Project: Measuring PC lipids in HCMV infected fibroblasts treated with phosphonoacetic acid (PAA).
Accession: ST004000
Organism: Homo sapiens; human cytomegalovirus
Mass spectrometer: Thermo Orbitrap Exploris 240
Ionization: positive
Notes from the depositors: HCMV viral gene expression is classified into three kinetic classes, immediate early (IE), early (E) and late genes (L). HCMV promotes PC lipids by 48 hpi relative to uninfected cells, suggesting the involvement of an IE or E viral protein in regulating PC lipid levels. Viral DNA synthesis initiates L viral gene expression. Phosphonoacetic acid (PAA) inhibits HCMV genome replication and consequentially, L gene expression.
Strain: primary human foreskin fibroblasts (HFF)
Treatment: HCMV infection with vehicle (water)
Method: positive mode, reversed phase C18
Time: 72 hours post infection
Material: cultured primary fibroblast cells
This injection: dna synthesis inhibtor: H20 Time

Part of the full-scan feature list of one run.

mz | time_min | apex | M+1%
365.1053 | 21.96 | 1.4e5 | -
295.9565 | 21.96 | 1.0e5 | -
812.4855 | 21.96 | 6.7e4 | -
872.5430 | 21.98 | 1.4e5 | 45
916.5683 | 21.98 | 9.1e4 | 72
515.8912 | 21.98 | 7.8e4 | -
820.5215 | 21.98 | 6.5e4 | -
503.3115 | 21.98 | 6.2e4 | -
583.8791 | 21.98 | 6.1e4 | -
294.9388 | 21.99 | 5.8e5 | -
362.9262 | 21.99 | 3.8e5 | -
838.8378 | 21.99 | 1.8e5 | -
445.2883 | 21.99 | 1.5e5 | 50
423.2751 | 21.99 | 1.1e5 | 48
760.8224 | 21.99 | 9.7e4 | -
401.2618 | 21.99 | 8.6e4 | -
356.9092 | 21.99 | 6.6e4 | -
488.8724 | 21.99 | 6.5e4 | -
1042.8000 | 21.99 | 6.2e4 | -
702.8631 | 22.01 | 2.8e5 | -
634.8758 | 22.01 | 2.7e5 | -
498.9010 | 22.01 | 2.4e5 | -
906.8253 | 22.01 | 1.1e5 | -
624.8473 | 22.01 | 9.5e4 | -
974.8133 | 22.01 | 9.3e4 | -
547.3380 | 22.01 | 6.7e4 | -
719.8538 | 22.01 | 6.2e4 | -
566.8883 | 22.02 | 3.3e5 | 9
511.3273 | 22.02 | 2.0e5 | 53
770.8506 | 22.02 | 1.8e5 | -
467.3011 | 22.02 | 1.6e5 | 54
1004.6212 | 22.02 | 1.1e5 | -
960.5949 | 22.02 | 9.7e4 | -
582.8622 | 22.02 | 8.6e4 | -
651.8661 | 22.02 | 7.9e4 | -
278.2455 | 22.02 | 7.0e4 | -
514.8750 | 22.02 | 6.9e4 | -
787.8404 | 22.02 | 6.8e4 | -
226.9515 | 22.04 | 2.8e5 | -
650.8496 | 22.04 | 1.0e5 | -
692.8347 | 22.04 | 9.9e4 | -
497.3814 | 22.04 | 9.5e4 | 51
569.3512 | 22.04 | 8.4e4 | -
555.3536 | 22.06 | 2.4e5 | 56
533.3405 | 22.06 | 2.3e5 | 47
489.3144 | 22.06 | 1.6e5 | -
828.8099 | 22.06 | 7.6e4 | -
621.3932 | 22.07 | 1.7e5 | 75
556.8597 | 22.07 | 9.0e4 | -
676.8642 | 22.07 | 7.2e4 | -
1092.6759 | 22.07 | 6.7e4 | -
525.3254 | 22.07 | 6.6e4 | -
577.3668 | 22.09 | 1.9e5 | 60
599.3797 | 22.09 | 1.8e5 | 82
718.8375 | 22.09 | 7.7e4 | -
261.1308 | 22.09 | 6.7e4 | -
310.9129 | 22.12 | 8.8e4 | -
527.9277 | 22.12 | 6.2e4 | -
665.4192 | 22.14 | 1.1e5 | 111
663.9026 | 22.14 | 6.7e4 | -
595.9151 | 22.14 | 6.1e4 | -
643.4060 | 22.15 | 2.0e5 | 57
255.9781 | 22.15 | 8.0e4 | -
790.5595 | 22.19 | 8.9e4 | -
709.4457 | 22.19 | 6.6e4 | 52
379.0139 | 22.20 | 7.5e5 | -
393.0658 | 22.20 | 4.3e5 | -
262.0503 | 22.20 | 2.4e5 | -
511.8472 | 22.20 | 2.3e5 | -
573.8999 | 22.20 | 1.9e5 | -
470.8114 | 22.20 | 1.6e5 | -
531.8527 | 22.20 | 1.1e5 | -
731.4584 | 22.20 | 9.6e4 | -
220.0392 | 22.20 | 9.6e4 | -
687.4326 | 22.20 | 8.8e4 | 76
485.8111 | 22.20 | 8.8e4 | -
509.8487 | 22.20 | 8.5e4 | -
323.9655 | 22.22 | 7.1e4 | -
216.1958 | 22.27 | 9.8e4 | -
760.5852 | 22.38 | 1.2e5 | -
732.5537 | 22.43 | 8.0e4 | 39
306.8517 | 22.44 | 7.6e4 | -
379.0137 | 22.46 | 2.1e5 | -
511.8472 | 22.46 | 2.0e5 | -
467.8369 | 22.46 | 2.0e5 | -
471.7956 | 22.46 | 1.6e5 | -
453.7847 | 22.46 | 1.4e5 | -
481.8890 | 22.46 | 1.4e5 | -
393.0658 | 22.46 | 1.3e5 | -
573.9001 | 22.46 | 1.2e5 | -
485.8112 | 22.46 | 1.2e5 | -
531.8526 | 22.46 | 9.6e4 | -
230.2114 | 22.46 | 7.4e4 | 22
521.7723 | 22.46 | 6.8e4 | -
408.7869 | 22.46 | 6.7e4 | -
513.8425 | 22.67 | 4.9e5 | -
453.7849 | 22.67 | 1.3e5 | -
511.8474 | 22.67 | 9.7e4 | -
470.8116 | 22.67 | 9.1e4 | -
467.8371 | 22.75 | 1.7e5 | -
